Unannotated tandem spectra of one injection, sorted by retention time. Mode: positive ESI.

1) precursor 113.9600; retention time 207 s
| m/z | rel. int. |
|---|---|
| 55.9350 | 15 |
| 70.0655 | 4 |
| 71.0294 | 75 |
| 72.9374 | 100 |
| 80.0344 | 13 |
| 90.0010 | 5 |
| 90.9478 | 46 |
| 91.0010 | 12 |
| 96.0808 | 20 |
| 108.9582 | 8 |
| 113.9638 | 13 |

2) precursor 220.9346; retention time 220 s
| m/z | rel. int. |
|---|---|
| 90.9767 | 100 |
| 174.9849 | 43 |
| 198.0011 | 17 |

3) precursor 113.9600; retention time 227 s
| m/z | rel. int. |
|---|---|
| 55.9349 | 20 |
| 70.0654 | 4 |
| 71.0294 | 74 |
| 72.9374 | 100 |
| 79.0544 | 4 |
| 80.0346 | 14 |
| 90.9477 | 45 |
| 91.0010 | 12 |
| 96.0808 | 20 |
| 99.0061 | 5 |
| 108.9583 | 8 |
| 113.9638 | 14 |

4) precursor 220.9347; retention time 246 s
| m/z | rel. int. |
|---|---|
| 90.9767 | 100 |
| 174.9852 | 33 |
| 197.0277 | 6 |
| 198.0006 | 15 |

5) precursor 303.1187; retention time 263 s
| m/z | rel. int. |
|---|---|
| 208.8828 | 27 |
| 226.8932 | 30 |
| 251.9238 | 11 |
| 280.8675 | 24 |
| 303.1187 | 100 |

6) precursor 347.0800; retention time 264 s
| m/z | rel. int. |
|---|---|
| 80.9481 | 13 |
| 149.0596 | 11 |
| 230.9738 | 6 |
| 314.0416 | 12 |
| 317.0292 | 33 |
| 332.0536 | 8 |
| 347.0762 | 100 |

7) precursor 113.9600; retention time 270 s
| m/z | rel. int. |
|---|---|
| 55.9349 | 14 |
| 71.0294 | 100 |
| 72.9374 | 86 |
| 80.0346 | 20 |
| 90.0008 | 6 |
| 90.9477 | 35 |
| 91.0011 | 14 |
| 96.0808 | 22 |
| 108.9584 | 5 |
| 113.9635 | 11 |

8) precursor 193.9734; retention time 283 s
| m/z | rel. int. |
|---|---|
| 58.0656 | 28 |
| 58.9609 | 7 |
| 107.0489 | 5 |
| 135.0441 | 100 |

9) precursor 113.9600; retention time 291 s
| m/z | rel. int. |
|---|---|
| 55.9348 | 12 |
| 62.0242 | 4 |
| 70.0654 | 5 |
| 71.0294 | 100 |
| 72.9374 | 66 |
| 80.0346 | 14 |
| 90.0008 | 5 |
| 90.9477 | 27 |
| 91.0008 | 14 |
| 96.0807 | 17 |
| 100.0242 | 5 |
| 108.9583 | 5 |
| 113.9637 | 8 |

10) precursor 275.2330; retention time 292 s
| m/z | rel. int. |
|---|---|
| 58.9609 | 27 |
| 76.9712 | 7 |
| 99.9870 | 100 |
| 117.9975 | 64 |
| 135.0437 | 9 |
| 136.0081 | 7 |
| 188.9682 | 32 |
| 206.9788 | 24 |
| 210.9512 | 14 |
| 211.9276 | 7 |
| 211.9839 | 73 |
| 212.1647 | 45 |
| 229.9956 | 45 |

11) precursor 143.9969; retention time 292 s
| m/z | rel. int. |
|---|---|
| 56.9653 | 6 |
| 70.0129 | 9 |
| 79.0180 | 46 |
| 84.9598 | 100 |
| 85.0398 | 5 |
| 88.0232 | 25 |
| 97.0077 | 6 |
| 102.9702 | 22 |
| 120.0236 | 11 |
| 120.9808 | 7 |
| 121.9662 | 17 |
| 122.0193 | 72 |

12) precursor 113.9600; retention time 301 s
| m/z | rel. int. |
|---|---|
| 55.9349 | 12 |
| 71.0294 | 100 |
| 72.9374 | 77 |
| 80.0346 | 18 |
| 90.0006 | 9 |
| 90.9478 | 33 |
| 91.0008 | 18 |
| 96.0808 | 20 |
| 108.9584 | 5 |
| 113.9637 | 13 |

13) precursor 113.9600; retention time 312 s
| m/z | rel. int. |
|---|---|
| 55.9349 | 13 |
| 62.0242 | 6 |
| 71.0294 | 100 |
| 72.9374 | 75 |
| 80.0346 | 18 |
| 84.9596 | 4 |
| 90.0009 | 8 |
| 90.9477 | 32 |
| 91.0010 | 17 |
| 96.0807 | 20 |
| 108.9583 | 9 |
| 113.9638 | 11 |

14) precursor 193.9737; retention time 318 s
| m/z | rel. int. |
|---|---|
| 58.0656 | 33 |
| 58.9609 | 8 |
| 135.0441 | 100 |

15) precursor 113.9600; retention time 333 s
| m/z | rel. int. |
|---|---|
| 55.9348 | 15 |
| 62.0242 | 5 |
| 71.0294 | 100 |
| 72.9374 | 64 |
| 79.0543 | 4 |
| 80.0345 | 26 |
| 90.0007 | 7 |
| 90.9477 | 28 |
| 91.0010 | 19 |
| 96.0807 | 17 |
| 99.0061 | 5 |
| 100.0244 | 5 |
| 108.9584 | 6 |
| 113.9636 | 8 |

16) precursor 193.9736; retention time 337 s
| m/z | rel. int. |
|---|---|
| 58.0656 | 30 |
| 58.9608 | 6 |
| 135.0440 | 100 |

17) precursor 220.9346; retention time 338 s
| m/z | rel. int. |
|---|---|
| 84.9600 | 4 |
| 90.9767 | 100 |
| 174.9847 | 30 |
| 198.0008 | 17 |

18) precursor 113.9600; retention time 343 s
| m/z | rel. int. |
|---|---|
| 55.9349 | 14 |
| 70.0655 | 5 |
| 71.0294 | 100 |
| 72.0811 | 4 |
| 72.9374 | 72 |
| 79.0546 | 5 |
| 80.0345 | 21 |
| 90.0009 | 4 |
| 90.9477 | 32 |
| 91.0011 | 15 |
| 96.0807 | 19 |
| 99.0058 | 5 |
| 108.9585 | 7 |
| 113.9638 | 7 |

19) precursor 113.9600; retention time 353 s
| m/z | rel. int. |
|---|---|
| 55.9349 | 14 |
| 62.0241 | 6 |
| 71.0294 | 100 |
| 72.9374 | 62 |
| 80.0345 | 16 |
| 90.0008 | 8 |
| 90.9477 | 27 |
| 91.0009 | 20 |
| 96.0808 | 21 |
| 100.0241 | 4 |
| 108.9584 | 4 |
| 113.9637 | 6 |

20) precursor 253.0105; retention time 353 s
| m/z | rel. int. |
|---|---|
| 58.9612 | 27 |
| 76.9710 | 7 |
| 90.9768 | 10 |
| 99.9870 | 47 |
| 115.9644 | 9 |
| 117.9977 | 56 |
| 136.0082 | 100 |
| 152.8869 | 8 |
| 154.0195 | 35 |
| 188.9694 | 10 |
| 206.9784 | 8 |
| 211.9852 | 26 |
| 229.9959 | 15 |
| 240.8646 | 7 |

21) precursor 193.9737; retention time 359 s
| m/z | rel. int. |
|---|---|
| 58.0656 | 31 |
| 58.9609 | 5 |
| 135.0441 | 100 |

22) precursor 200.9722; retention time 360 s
| m/z | rel. int. |
|---|---|
| 55.9349 | 26 |
| 88.9685 | 20 |
| 90.9477 | 54 |
| 113.9636 | 11 |
| 118.9427 | 32 |
| 125.9609 | 13 |
| 128.9508 | 100 |
| 135.9454 | 38 |
| 136.9534 | 37 |
| 146.9613 | 63 |
| 153.9559 | 25 |
| 158.9614 | 32 |
| 176.9701 | 12 |
| 177.9560 | 38 |

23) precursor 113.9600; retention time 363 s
| m/z | rel. int. |
|---|---|
| 55.9348 | 11 |
| 62.0242 | 4 |
| 71.0294 | 100 |
| 72.9374 | 46 |
| 80.0345 | 21 |
| 90.0009 | 6 |
| 90.9477 | 21 |
| 91.0011 | 19 |
| 96.0808 | 15 |
| 100.0244 | 4 |
| 108.9584 | 4 |
| 113.9637 | 6 |

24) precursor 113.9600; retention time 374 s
| m/z | rel. int. |
|---|---|
| 55.9349 | 13 |
| 62.0243 | 4 |
| 71.0294 | 100 |
| 72.9374 | 50 |
| 80.0346 | 20 |
| 90.0005 | 7 |
| 90.9477 | 22 |
| 91.0009 | 16 |
| 96.0807 | 14 |
| 99.0061 | 6 |
| 113.9639 | 6 |

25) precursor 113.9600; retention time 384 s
| m/z | rel. int. |
|---|---|
| 55.9348 | 12 |
| 62.0242 | 5 |
| 71.0294 | 100 |
| 72.9374 | 43 |
| 79.0543 | 4 |
| 80.0345 | 18 |
| 90.0009 | 10 |
| 90.9477 | 22 |
| 91.0009 | 18 |
| 96.0808 | 14 |
| 99.0061 | 4 |
| 100.0059 | 5 |
| 100.0244 | 5 |
| 113.9638 | 5 |

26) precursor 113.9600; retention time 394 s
| m/z | rel. int. |
|---|---|
| 55.9348 | 13 |
| 62.0243 | 5 |
| 71.0294 | 100 |
| 72.9374 | 48 |
| 80.0345 | 22 |
| 90.0005 | 8 |
| 90.9477 | 20 |
| 91.0011 | 14 |
| 96.0808 | 19 |
| 99.0062 | 5 |
| 100.0060 | 5 |
| 100.0245 | 4 |
| 108.9582 | 4 |
| 113.9639 | 7 |

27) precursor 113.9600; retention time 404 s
| m/z | rel. int. |
|---|---|
| 55.9349 | 10 |
| 62.0242 | 5 |
| 71.0294 | 100 |
| 71.9295 | 5 |
| 72.9374 | 38 |
| 80.0345 | 20 |
| 90.0008 | 9 |
| 90.9476 | 19 |
| 91.0008 | 14 |
| 96.0806 | 17 |
| 99.0061 | 5 |
| 100.0060 | 6 |
| 108.9582 | 4 |
| 113.9637 | 5 |

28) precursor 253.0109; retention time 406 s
| m/z | rel. int. |
|---|---|
| 58.9610 | 18 |
| 80.1081 | 7 |
| 88.9041 | 7 |
| 90.9766 | 9 |
| 97.9913 | 7 |
| 99.9868 | 44 |
| 115.9641 | 18 |
| 117.9976 | 67 |
| 136.0081 | 100 |
| 154.0187 | 32 |
| 206.9786 | 13 |
| 211.9847 | 26 |
| 229.9937 | 15 |

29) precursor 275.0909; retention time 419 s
| m/z | rel. int. |
|---|---|
| 99.9870 | 10 |
| 117.9978 | 6 |
| 135.0441 | 100 |
| 136.0477 | 5 |
| 211.9845 | 5 |
| 275.0910 | 13 |

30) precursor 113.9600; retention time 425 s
| m/z | rel. int. |
|---|---|
| 55.9349 | 12 |
| 62.0242 | 5 |
| 71.0294 | 100 |
| 72.9374 | 36 |
| 80.0345 | 17 |
| 90.0009 | 10 |
| 90.9478 | 17 |
| 91.0009 | 16 |
| 96.0807 | 14 |
| 99.0060 | 7 |
| 100.0244 | 5 |
| 108.9582 | 4 |
| 113.9637 | 5 |

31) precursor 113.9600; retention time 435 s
| m/z | rel. int. |
|---|---|
| 55.9350 | 9 |
| 71.0294 | 100 |
| 72.9374 | 33 |
| 80.0346 | 20 |
| 90.0007 | 10 |
| 90.9477 | 13 |
| 91.0009 | 14 |
| 96.0808 | 12 |
| 113.9636 | 5 |

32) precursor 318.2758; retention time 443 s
| m/z | rel. int. |
|---|---|
| 158.9190 | 3 |
| 240.9125 | 4 |
| 256.2635 | 7 |
| 258.9618 | 3 |
| 263.9124 | 3 |
| 300.2679 | 48 |
| 301.2718 | 5 |
| 318.2750 | 100 |

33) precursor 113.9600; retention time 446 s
| m/z | rel. int. |
|---|---|
| 55.9348 | 9 |
| 62.0242 | 5 |
| 71.0294 | 100 |
| 71.9295 | 5 |
| 72.9374 | 26 |
| 80.0346 | 21 |
| 90.0008 | 7 |
| 90.9477 | 12 |
| 91.0010 | 15 |
| 96.0807 | 10 |
| 99.0060 | 6 |

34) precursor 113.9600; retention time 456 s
| m/z | rel. int. |
|---|---|
| 55.9348 | 11 |
| 71.0294 | 100 |
| 72.9374 | 36 |
| 80.0346 | 20 |
| 90.0007 | 10 |
| 90.9478 | 14 |
| 91.0009 | 16 |
| 96.0808 | 12 |
| 99.0058 | 8 |
| 100.0057 | 4 |
| 100.0244 | 5 |

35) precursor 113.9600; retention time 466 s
| m/z | rel. int. |
|---|---|
| 55.9349 | 10 |
| 71.0294 | 100 |
| 71.9297 | 5 |
| 72.9374 | 29 |
| 80.0345 | 22 |
| 90.0008 | 10 |
| 90.9476 | 15 |
| 91.0009 | 19 |
| 96.0809 | 12 |
| 99.0061 | 5 |
| 100.0059 | 7 |
| 100.0244 | 5 |

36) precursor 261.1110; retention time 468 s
| m/z | rel. int. |
|---|---|
| 56.9653 | 5 |
| 84.9602 | 15 |
| 90.9767 | 9 |
| 205.0496 | 100 |
| 219.0653 | 59 |
| 219.8980 | 7 |
| 237.9082 | 83 |
| 255.9187 | 23 |
| 261.1082 | 48 |

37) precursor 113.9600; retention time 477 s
| m/z | rel. int. |
|---|---|
| 55.9349 | 8 |
| 62.0243 | 4 |
| 71.0294 | 100 |
| 72.9374 | 26 |
| 80.0346 | 20 |
| 90.0010 | 10 |
| 90.9478 | 8 |
| 91.0010 | 16 |
| 96.0808 | 13 |
| 99.0062 | 4 |

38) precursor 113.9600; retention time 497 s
| m/z | rel. int. |
|---|---|
| 55.9349 | 9 |
| 62.0243 | 5 |
| 71.0295 | 100 |
| 71.9297 | 5 |
| 72.9375 | 27 |
| 80.0346 | 17 |
| 90.0008 | 10 |
| 90.9478 | 10 |
| 91.0010 | 17 |
| 91.9997 | 4 |
| 96.0809 | 11 |
| 99.0061 | 8 |
| 100.0061 | 6 |
| 100.0244 | 5 |

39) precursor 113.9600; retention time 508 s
| m/z | rel. int. |
|---|---|
| 55.9349 | 8 |
| 71.0294 | 100 |
| 72.9374 | 23 |
| 80.0346 | 22 |
| 90.0007 | 10 |
| 90.9477 | 12 |
| 91.0011 | 19 |
| 96.0808 | 12 |
| 99.0060 | 5 |
| 100.0059 | 5 |

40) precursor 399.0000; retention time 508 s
| m/z | rel. int. |
|---|---|
| 71.0857 | 4 |
| 83.0495 | 4 |
| 85.1011 | 5 |
| 101.0597 | 4 |
| 129.0543 | 7 |
| 163.0387 | 5 |
| 320.0424 | 6 |
| 339.9904 | 100 |
| 340.9937 | 4 |
| 355.0138 | 20 |
| 366.9776 | 46 |
| 367.9831 | 5 |

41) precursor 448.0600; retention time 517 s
| m/z | rel. int. |
|---|---|
| 320.0454 | 8 |
| 339.9906 | 100 |
| 340.9932 | 11 |
| 355.0140 | 52 |
| 356.0194 | 5 |
| 366.9776 | 61 |
| 367.9830 | 8 |
| 399.0048 | 12 |

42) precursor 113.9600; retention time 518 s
| m/z | rel. int. |
|---|---|
| 55.9349 | 9 |
| 62.0242 | 6 |
| 71.0294 | 100 |
| 71.9297 | 5 |
| 72.9374 | 23 |
| 80.0346 | 19 |
| 90.0008 | 10 |
| 90.9477 | 10 |
| 91.0010 | 20 |
| 96.0807 | 11 |
| 99.0059 | 7 |
| 100.0058 | 5 |

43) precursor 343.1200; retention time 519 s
| m/z | rel. int. |
|---|---|
| 56.9450 | 4 |
| 62.0132 | 5 |
| 117.1132 | 5 |
| 163.0273 | 5 |
| 163.0755 | 5 |
| 240.2323 | 18 |
| 298.3050 | 6 |
| 313.0709 | 44 |
| 328.0939 | 23 |
| 343.1178 | 100 |

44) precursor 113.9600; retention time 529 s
| m/z | rel. int. |
|---|---|
| 55.9349 | 11 |
| 62.0243 | 5 |
| 71.0294 | 100 |
| 71.9296 | 4 |
| 72.9374 | 24 |
| 80.0345 | 18 |
| 90.0008 | 13 |
| 90.9478 | 10 |
| 91.0010 | 19 |
| 96.0808 | 14 |
| 99.0062 | 8 |
| 100.0059 | 5 |

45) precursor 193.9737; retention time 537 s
| m/z | rel. int. |
|---|---|
| 58.0656 | 31 |
| 58.9609 | 4 |
| 135.0442 | 100 |

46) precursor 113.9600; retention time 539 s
| m/z | rel. int. |
|---|---|
| 55.9349 | 11 |
| 62.0243 | 7 |
| 71.0294 | 100 |
| 71.9296 | 5 |
| 72.9375 | 25 |
| 80.0345 | 24 |
| 90.0009 | 14 |
| 90.9477 | 12 |
| 91.0010 | 21 |
| 96.0808 | 12 |
| 99.0058 | 7 |
| 100.0061 | 5 |
| 100.0244 | 5 |

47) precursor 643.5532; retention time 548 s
| m/z | rel. int. |
|---|---|
| 66.0611 | 2 |
| 100.9308 | 3 |
| 399.3918 | 3 |
| 609.5094 | 3 |
| 626.5267 | 17 |
| 643.5526 | 100 |

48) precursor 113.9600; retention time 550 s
| m/z | rel. int. |
|---|---|
| 55.9349 | 8 |
| 62.0241 | 5 |
| 71.0294 | 100 |
| 72.9374 | 19 |
| 80.0346 | 21 |
| 90.0008 | 15 |
| 90.9478 | 8 |
| 91.0010 | 22 |
| 96.0809 | 12 |
| 99.0061 | 8 |
| 100.0060 | 4 |

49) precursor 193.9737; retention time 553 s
| m/z | rel. int. |
|---|---|
| 58.0656 | 27 |
| 107.0491 | 5 |
| 135.0442 | 100 |

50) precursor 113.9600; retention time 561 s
| m/z | rel. int. |
|---|---|
| 55.9350 | 6 |
| 62.0242 | 4 |
| 71.0295 | 100 |
| 72.9375 | 19 |
| 80.0347 | 18 |
| 90.0009 | 12 |
| 90.9478 | 7 |
| 91.0009 | 21 |
| 96.0808 | 11 |
| 99.0064 | 6 |
| 100.0062 | 5 |
| 100.0242 | 5 |

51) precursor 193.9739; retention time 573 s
| m/z | rel. int. |
|---|---|
| 58.0656 | 31 |
| 58.9609 | 4 |
| 135.0441 | 100 |

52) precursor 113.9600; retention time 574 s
| m/z | rel. int. |
|---|---|
| 55.9349 | 7 |
| 62.0243 | 5 |
| 71.0294 | 100 |
| 72.9375 | 18 |
| 80.0346 | 22 |
| 90.0009 | 15 |
| 90.9477 | 6 |
| 91.0010 | 19 |
| 96.0808 | 9 |
| 99.0062 | 5 |
| 100.0060 | 6 |

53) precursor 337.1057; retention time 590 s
| m/z | rel. int. |
|---|---|
| 55.0322 | 6 |
| 65.9143 | 5 |
| 154.8249 | 6 |
| 337.1050 | 100 |

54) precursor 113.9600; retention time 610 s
| m/z | rel. int. |
|---|---|
| 55.9350 | 7 |
| 62.0242 | 7 |
| 71.0295 | 100 |
| 72.9375 | 17 |
| 80.0346 | 18 |
| 90.0008 | 15 |
| 90.9478 | 6 |
| 91.0011 | 17 |
| 96.0810 | 7 |
| 99.0063 | 8 |
| 100.0058 | 6 |
| 100.0245 | 4 |

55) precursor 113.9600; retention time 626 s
| m/z | rel. int. |
|---|---|
| 55.9348 | 7 |
| 71.0294 | 100 |
| 71.9294 | 5 |
| 72.9373 | 16 |
| 80.0345 | 20 |
| 90.0007 | 13 |
| 90.9478 | 8 |
| 91.0009 | 24 |
| 96.0807 | 8 |
| 99.0060 | 8 |
| 100.0059 | 6 |

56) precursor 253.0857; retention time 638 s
| m/z | rel. int. |
|---|---|
| 58.9609 | 1 |
| 90.9766 | 2 |
| 99.9870 | 1 |
| 115.9641 | 3 |
| 117.9974 | 3 |
| 136.0080 | 4 |
| 210.0676 | 10 |
| 211.0711 | 1 |
| 225.0911 | 11 |
| 230.8909 | 1 |
| 238.0626 | 3 |
| 253.0858 | 100 |

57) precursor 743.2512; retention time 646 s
| m/z | rel. int. |
|---|---|
| 83.0492 | 85 |
| 227.0702 | 19 |
| 251.0674 | 5 |
| 327.1207 | 14 |
| 349.1037 | 13 |
| 357.1106 | 18 |
| 409.1265 | 100 |
| 410.1298 | 6 |

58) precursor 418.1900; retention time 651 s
| m/z | rel. int. |
|---|---|
| 83.0492 | 100 |
| 227.0692 | 16 |
| 327.1219 | 22 |

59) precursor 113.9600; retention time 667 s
| m/z | rel. int. |
|---|---|
| 55.9349 | 7 |
| 62.0243 | 4 |
| 71.0294 | 100 |
| 71.9296 | 8 |
| 72.9374 | 18 |
| 80.0345 | 21 |
| 90.0007 | 23 |
| 90.9477 | 9 |
| 91.0009 | 21 |
| 96.0808 | 5 |
| 99.0062 | 8 |
| 100.0060 | 5 |
| 100.0244 | 5 |

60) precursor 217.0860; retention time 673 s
| m/z | rel. int. |
|---|---|
| 80.9480 | 7 |
| 128.9507 | 20 |
| 146.9613 | 5 |
| 147.0440 | 5 |
| 157.0267 | 5 |
| 175.0390 | 100 |
| 176.0423 | 5 |
| 176.9719 | 67 |
| 194.9820 | 21 |
| 217.0859 | 33 |

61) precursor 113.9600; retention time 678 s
| m/z | rel. int. |
|---|---|
| 55.9348 | 6 |
| 62.0241 | 6 |
| 71.0293 | 100 |
| 72.9373 | 18 |
| 80.0345 | 20 |
| 90.0007 | 17 |
| 90.9476 | 6 |
| 91.0008 | 24 |
| 96.0809 | 6 |
| 99.0058 | 9 |
| 100.0059 | 6 |
| 100.0244 | 5 |

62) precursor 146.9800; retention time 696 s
| m/z | rel. int. |
|---|---|
| 64.9277 | 12 |
| 84.9599 | 10 |
| 105.9537 | 8 |
| 122.0192 | 5 |
| 123.9644 | 100 |
| 124.0150 | 41 |
| 142.0258 | 5 |
| 146.9805 | 4 |

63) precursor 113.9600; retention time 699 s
| m/z | rel. int. |
|---|---|
| 55.9349 | 6 |
| 62.0241 | 6 |
| 71.0294 | 100 |
| 71.9296 | 6 |
| 72.9374 | 26 |
| 80.0345 | 22 |
| 90.0007 | 16 |
| 90.9477 | 11 |
| 91.0008 | 23 |
| 96.0806 | 5 |
| 99.0060 | 11 |
| 100.0059 | 12 |
| 100.0244 | 5 |

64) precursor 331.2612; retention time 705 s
| m/z | rel. int. |
|---|---|
| 58.9336 | 3 |
| 90.9230 | 3 |
| 91.0533 | 4 |
| 149.0594 | 7 |
| 192.9429 | 4 |
| 285.8524 | 6 |
| 308.8692 | 18 |
| 331.2606 | 100 |

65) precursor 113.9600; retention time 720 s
| m/z | rel. int. |
|---|---|
| 55.9349 | 5 |
| 62.0243 | 4 |
| 71.0294 | 100 |
| 71.9296 | 7 |
| 72.9374 | 26 |
| 80.0345 | 19 |
| 90.0008 | 20 |
| 90.9478 | 11 |
| 91.0009 | 19 |
| 96.0811 | 5 |
| 99.0061 | 11 |
| 100.0059 | 8 |
| 100.0244 | 4 |

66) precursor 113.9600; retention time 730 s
| m/z | rel. int. |
|---|---|
| 55.9349 | 6 |
| 62.0242 | 5 |
| 71.0294 | 100 |
| 71.9296 | 5 |
| 72.9374 | 23 |
| 80.0346 | 19 |
| 90.0008 | 17 |
| 90.9477 | 8 |
| 91.0009 | 23 |
| 91.9996 | 4 |
| 99.0060 | 11 |
| 100.0058 | 7 |

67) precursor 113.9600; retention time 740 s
| m/z | rel. int. |
|---|---|
| 55.9350 | 5 |
| 71.0294 | 100 |
| 71.9296 | 4 |
| 72.9375 | 28 |
| 80.0346 | 20 |
| 90.0008 | 21 |
| 90.9477 | 11 |
| 91.0010 | 25 |
| 99.0061 | 12 |
| 100.0059 | 9 |
| 113.9637 | 4 |

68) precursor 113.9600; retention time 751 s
| m/z | rel. int. |
|---|---|
| 55.9349 | 6 |
| 62.0242 | 6 |
| 71.0294 | 100 |
| 71.9296 | 9 |
| 72.9375 | 28 |
| 80.0346 | 24 |
| 90.0008 | 25 |
| 90.9478 | 12 |
| 91.0009 | 24 |
| 99.0060 | 12 |
| 100.0058 | 8 |
| 100.0243 | 4 |

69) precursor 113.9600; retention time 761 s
| m/z | rel. int. |
|---|---|
| 71.0295 | 100 |
| 71.9297 | 5 |
| 72.9375 | 23 |
| 80.0346 | 18 |
| 90.0008 | 19 |
| 90.9478 | 9 |
| 91.0009 | 24 |
| 99.0061 | 12 |
| 100.0061 | 6 |

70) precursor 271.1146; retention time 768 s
| m/z | rel. int. |
|---|---|
| 50.9005 | 6 |
| 57.0705 | 14 |
| 69.0702 | 9 |
| 71.0859 | 9 |
| 148.0874 | 11 |
| 192.9113 | 12 |
| 220.9055 | 8 |
| 224.8996 | 10 |
| 271.1143 | 100 |

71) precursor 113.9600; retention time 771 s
| m/z | rel. int. |
|---|---|
| 71.0294 | 100 |
| 71.9295 | 5 |
| 72.9374 | 20 |
| 80.0345 | 20 |
| 90.0008 | 20 |
| 90.9478 | 10 |
| 91.0009 | 26 |
| 99.0060 | 13 |
| 100.0060 | 8 |
| 100.0242 | 5 |

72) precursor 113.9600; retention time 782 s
| m/z | rel. int. |
|---|---|
| 55.9349 | 5 |
| 71.0294 | 100 |
| 71.9295 | 6 |
| 72.9374 | 22 |
| 80.0346 | 19 |
| 90.0007 | 24 |
| 90.9477 | 8 |
| 91.0009 | 24 |
| 99.0060 | 17 |
| 100.0058 | 8 |

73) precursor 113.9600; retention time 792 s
| m/z | rel. int. |
|---|---|
| 55.9349 | 4 |
| 62.0241 | 5 |
| 71.0294 | 100 |
| 71.9296 | 5 |
| 72.9374 | 18 |
| 80.0346 | 25 |
| 90.0008 | 22 |
| 90.9477 | 9 |
| 91.0009 | 24 |
| 99.0061 | 13 |
| 100.0059 | 9 |
| 100.0242 | 5 |

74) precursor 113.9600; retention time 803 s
| m/z | rel. int. |
|---|---|
| 55.9348 | 5 |
| 62.0241 | 6 |
| 71.0294 | 100 |
| 71.9296 | 6 |
| 72.9374 | 21 |
| 80.0346 | 24 |
| 90.0008 | 24 |
| 90.9477 | 10 |
| 91.0008 | 26 |
| 99.0060 | 16 |
| 100.0059 | 9 |

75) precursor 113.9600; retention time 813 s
| m/z | rel. int. |
|---|---|
| 62.0243 | 5 |
| 71.0294 | 100 |
| 71.9297 | 7 |
| 72.9374 | 24 |
| 80.0346 | 18 |
| 90.0008 | 22 |
| 90.9477 | 11 |
| 91.0008 | 26 |
| 99.0061 | 16 |
| 100.0059 | 9 |
| 100.0244 | 4 |

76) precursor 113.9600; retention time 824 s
| m/z | rel. int. |
|---|---|
| 62.0241 | 5 |
| 71.0294 | 100 |
| 71.9295 | 5 |
| 72.9374 | 23 |
| 80.0346 | 19 |
| 90.0008 | 26 |
| 90.9477 | 8 |
| 91.0008 | 24 |
| 99.0060 | 14 |
| 100.0059 | 9 |
| 100.0244 | 4 |

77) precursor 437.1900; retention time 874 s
| m/z | rel. int. |
|---|---|
| 89.0598 | 16 |
| 146.0002 | 4 |
| 239.1489 | 4 |
| 247.9109 | 3 |
| 437.1935 | 100 |

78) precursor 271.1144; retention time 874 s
| m/z | rel. int. |
|---|---|
| 57.0706 | 6 |
| 84.9598 | 10 |
| 90.0050 | 7 |
| 133.9755 | 7 |
| 138.0659 | 7 |
| 221.0641 | 6 |
| 271.1152 | 100 |

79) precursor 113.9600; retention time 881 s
| m/z | rel. int. |
|---|---|
| 71.0294 | 100 |
| 71.9295 | 6 |
| 72.9374 | 17 |
| 80.0346 | 23 |
| 90.0008 | 28 |
| 90.9478 | 9 |
| 91.0009 | 28 |
| 99.0060 | 15 |
| 100.0059 | 9 |
| 100.0246 | 5 |

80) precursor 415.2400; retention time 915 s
| m/z | rel. int. |
|---|---|
| 119.0855 | 100 |
| 135.0804 | 5 |
| 295.1933 | 21 |
| 313.2042 | 99 |
| 314.2079 | 14 |
| 331.2144 | 42 |
| 369.2312 | 6 |
| 415.2366 | 10 |

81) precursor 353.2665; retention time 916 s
| m/z | rel. int. |
|---|---|
| 71.9399 | 3 |
| 80.9479 | 8 |
| 148.0982 | 4 |
| 178.2239 | 4 |
| 222.9166 | 4 |
| 230.1399 | 16 |
| 258.8955 | 4 |
| 279.7432 | 4 |
| 353.2668 | 100 |

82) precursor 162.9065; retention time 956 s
| m/z | rel. int. |
|---|---|
| 84.9598 | 100 |
| 102.9698 | 11 |
| 105.0336 | 63 |
| 113.9639 | 17 |
| 116.9661 | 17 |
| 121.0166 | 25 |
| 122.0713 | 15 |
| 139.0272 | 15 |
| 139.9825 | 67 |
| 140.0299 | 15 |

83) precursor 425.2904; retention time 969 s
| m/z | rel. int. |
|---|---|
| 73.9395 | 2 |
| 79.0909 | 2 |
| 89.9361 | 2 |
| 90.9767 | 16 |
| 154.1770 | 2 |
| 158.9643 | 3 |
| 220.9357 | 4 |
| 259.7423 | 2 |
| 288.9215 | 3 |
| 425.2905 | 100 |

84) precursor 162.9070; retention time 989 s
| m/z | rel. int. |
|---|---|
| 84.9599 | 100 |
| 105.0338 | 90 |
| 113.9641 | 47 |
| 121.0162 | 91 |
| 139.0263 | 30 |
| 139.9825 | 94 |
| 146.9632 | 26 |
| 155.0764 | 27 |

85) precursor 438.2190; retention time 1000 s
| m/z | rel. int. |
|---|---|
| 55.9349 | 28 |
| 71.9296 | 12 |
| 72.9374 | 31 |
| 90.9477 | 28 |
| 113.9637 | 48 |
| 113.9758 | 17 |
| 131.9743 | 14 |
| 131.9866 | 15 |
| 133.9663 | 12 |
| 141.9587 | 100 |
| 151.9769 | 22 |
| 159.9693 | 92 |
| 266.1689 | 13 |
| 310.1591 | 39 |

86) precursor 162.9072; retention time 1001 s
| m/z | rel. int. |
|---|---|
| 79.9041 | 17 |
| 84.9597 | 75 |
| 90.9765 | 29 |
| 105.0336 | 100 |
| 113.9637 | 28 |
| 117.9789 | 19 |
| 121.0163 | 90 |
| 122.0712 | 27 |
| 139.0271 | 79 |
| 139.9823 | 94 |
| 145.0650 | 24 |

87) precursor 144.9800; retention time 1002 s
| m/z | rel. int. |
|---|---|
| 62.9295 | 15 |
| 84.9599 | 5 |
| 85.0398 | 7 |
| 103.9556 | 10 |
| 121.9663 | 100 |
| 144.9824 | 4 |

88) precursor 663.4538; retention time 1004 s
| m/z | rel. int. |
|---|---|
| 57.0705 | 43 |
| 63.0163 | 5 |
| 136.0853 | 6 |
| 154.9784 | 6 |
| 171.9456 | 7 |
| 327.0771 | 30 |
| 383.1439 | 46 |
| 439.2030 | 66 |
| 454.0249 | 7 |
| 495.2669 | 100 |
| 496.2701 | 13 |
| 551.3265 | 60 |
| 607.3972 | 8 |

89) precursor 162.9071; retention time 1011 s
| m/z | rel. int. |
|---|---|
| 56.9057 | 14 |
| 84.9598 | 43 |
| 90.9482 | 24 |
| 105.0336 | 100 |
| 113.9637 | 39 |
| 121.0162 | 82 |
| 122.0719 | 23 |
| 139.0266 | 34 |
| 139.9824 | 39 |

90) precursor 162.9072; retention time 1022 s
| m/z | rel. int. |
|---|---|
| 53.0373 | 19 |
| 84.9599 | 100 |
| 86.1073 | 21 |
| 90.9770 | 28 |
| 105.0339 | 82 |
| 113.9634 | 31 |
| 121.0161 | 43 |
| 122.0715 | 33 |
| 139.0269 | 42 |
| 139.9822 | 51 |

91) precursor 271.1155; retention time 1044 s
| m/z | rel. int. |
|---|---|
| 56.9048 | 3 |
| 57.0703 | 5 |
| 71.0858 | 6 |
| 124.0871 | 4 |
| 137.9192 | 4 |
| 188.0064 | 4 |
| 191.9968 | 4 |
| 220.2222 | 4 |
| 230.1404 | 6 |
| 271.1153 | 100 |

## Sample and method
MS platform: Q-Exactive plus
Run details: dose: concentration level 3; run type: standard; material: NIH standard mixture; method: MS1 resolution 17K, TOP8
Data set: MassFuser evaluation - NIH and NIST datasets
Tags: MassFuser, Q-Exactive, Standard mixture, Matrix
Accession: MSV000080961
